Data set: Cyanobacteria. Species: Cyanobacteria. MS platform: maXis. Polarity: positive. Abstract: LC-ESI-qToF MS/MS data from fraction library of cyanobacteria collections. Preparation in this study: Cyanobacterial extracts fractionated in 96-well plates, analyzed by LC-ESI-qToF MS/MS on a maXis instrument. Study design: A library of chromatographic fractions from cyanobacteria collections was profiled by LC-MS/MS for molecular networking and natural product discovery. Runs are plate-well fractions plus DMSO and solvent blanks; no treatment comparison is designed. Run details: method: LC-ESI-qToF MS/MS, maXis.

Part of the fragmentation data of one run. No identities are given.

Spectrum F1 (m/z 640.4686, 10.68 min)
140.960 924
188.118 943
226.955 660
246.291 980
265.109 697
283.258 622
292.820 886
301.216 773
302.163 773
318.308 773
362.923 829
363.917 679
428.927 811
430.297 999
430.916 829
439.039 961
442.872 660
520.592 754
561.347 697
573.755 660
622.501 717
637.392 924
637.939 679
637.981 943
638.446 905
638.487 660
638.548 603

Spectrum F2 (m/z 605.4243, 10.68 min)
147.116 274
158.964 302
159.974 267
179.074 317
200.949 690
207.061 380
225.074 823
226.949 204
249.113 253
283.767 282
300.857 260
303.233 296
321.150 253
336.925 542
338.382 309
345.167 260
352.859 296
362.927 274
404.917 253
405.819 253
421.266 289
435.257 274
441.286 317
446.716 260
489.779 429
493.283 999
494.285 486
566.894 260
573.879 296
576.695 309
580.851 296
602.446 352
602.612 253
603.401 577
603.447 450

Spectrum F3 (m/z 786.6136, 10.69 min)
143.086 128
147.038 104
158.961 113
159.081 104
161.091 101
189.087 108
207.102 195
226.952 342
233.079 176
251.085 195
261.071 402
277.145 111
279.086 999
297.093 229
302.136 135
305.177 113
430.902 113
487.263 111
505.263 190
517.812 118
531.391 123
547.306 108
578.116 106
617.397 371
618.396 234
674.459 241
675.453 116
677.424 380
678.422 128
718.403 111
729.525 433
730.525 255
731.545 178
740.793 116
747.764 111
784.565 135

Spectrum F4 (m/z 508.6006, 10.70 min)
226.954 999
235.129 362
243.283 301
243.829 405
254.268 319
256.296 508
258.302 336
261.086 301
306.896 370
308.898 301
317.243 301
323.330 370
336.123 301
371.165 706
372.167 362
385.097 310
392.991 353
395.243 258
439.147 319
441.297 319
442.322 370
443.306 301
444.153 319
449.095 319
463.262 344
471.793 741
487.280 336
489.800 448
492.548 284
493.574 353
504.801 370
505.360 637
505.424 293
506.350 844
506.558 913

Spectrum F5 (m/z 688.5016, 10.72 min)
129.833 243
152.108 239
159.086 252
173.056 235
177.089 204
181.082 200
205.086 512
216.071 230
217.120 200
223.093 221
226.955 765
233.077 217
239.964 221
251.090 999
269.101 387
291.075 200
320.864 239
362.924 313
366.903 209
404.202 326
459.271 248
461.812 204
465.238 213
515.319 230
516.319 308
520.292 352
577.366 217
579.391 261
580.324 209
628.458 335
631.411 834
652.971 243
673.658 217
685.434 699
686.453 708
686.571 235

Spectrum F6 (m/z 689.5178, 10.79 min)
158.963 227
159.075 183
211.055 179
215.029 199
215.067 239
218.151 330
226.953 326
230.935 183
233.085 581
234.143 207
251.091 776
252.097 275
262.148 354
269.101 227
284.815 191
290.136 187
325.166 191
400.242 191
402.810 183
403.243 191
459.290 259
465.249 306
466.250 386
516.330 693
519.293 199
566.221 223
576.343 211
577.373 999
578.370 354
579.381 330
628.448 828
628.640 191
631.413 338
632.440 247
686.441 306
687.462 585

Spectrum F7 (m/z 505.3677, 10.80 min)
143.138 319
146.075 290
152.118 269
158.959 312
168.001 290
184.886 227
185.891 234
215.090 283
219.169 347
226.947 347
235.918 269
244.885 255
252.879 298
256.313 432
281.102 312
288.265 319
320.861 666
359.074 269
371.163 262
375.096 283
388.848 475
404.386 248
439.151 248
444.881 276
456.844 276
463.329 248
467.833 255
485.206 248
487.270 298
488.284 319
502.348 205
502.494 999
503.316 312
503.404 213
503.490 305

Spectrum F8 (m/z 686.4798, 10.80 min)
109.061 218
158.965 244
177.053 302
189.084 226
195.068 204
205.091 226
216.142 222
217.120 209
226.951 324
227.095 226
233.080 342
244.123 235
248.129 209
251.092 342
308.149 222
314.387 213
353.123 258
371.194 213
379.817 204
416.863 204
448.243 231
463.213 244
465.250 329
502.271 204
514.318 258
516.327 258
575.369 213
576.336 320
577.369 999
578.362 249
603.434 249
606.464 213
628.457 435
631.408 262
644.388 222
684.428 240

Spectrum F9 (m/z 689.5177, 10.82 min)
137.117 192
161.091 168
205.084 804
211.069 171
216.140 321
216.921 241
223.095 353
233.079 283
234.082 164
251.091 999
252.094 185
269.102 224
288.113 164
290.140 171
308.142 283
352.891 178
406.762 178
414.777 196
437.303 164
465.244 570
513.285 168
516.322 245
517.318 203
519.302 234
556.709 171
576.333 391
577.370 702
578.369 398
579.387 370
628.446 381
629.450 363
630.484 178
631.423 419
632.449 168
686.455 325
687.445 269

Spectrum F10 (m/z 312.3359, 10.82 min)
153.122 594
170.116 513
243.941 594
245.007 472
251.046 500
254.162 553
296.198 621
297.162 594
310.177 999
310.303 580

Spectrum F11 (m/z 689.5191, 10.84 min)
158.969 243
162.098 235
189.091 214
205.086 337
217.047 239
226.951 534
233.076 525
234.147 269
251.087 585
270.120 209
291.076 214
305.192 354
308.146 312
342.183 205
363.766 214
420.874 457
465.249 999
466.242 256
488.789 201
488.895 209
576.351 435
577.369 820
578.378 252
579.321 239
579.372 273
580.380 282
626.450 325
628.469 346
632.422 209
661.903 201
686.130 214
686.425 765
686.465 307
686.714 239
687.551 282
687.898 248

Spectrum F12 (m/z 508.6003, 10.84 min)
90.975 414
219.031 405
226.950 531
234.990 369
240.261 513
256.297 747
257.297 459
271.870 315
274.805 369
281.092 333
283.292 423
306.904 369
346.785 342
354.826 333
383.293 495
393.344 351
401.709 342
416.693 369
424.402 396
437.953 378
442.873 324
444.843 405
487.269 342
504.298 333
505.506 324
506.345 999
506.562 828
507.082 360
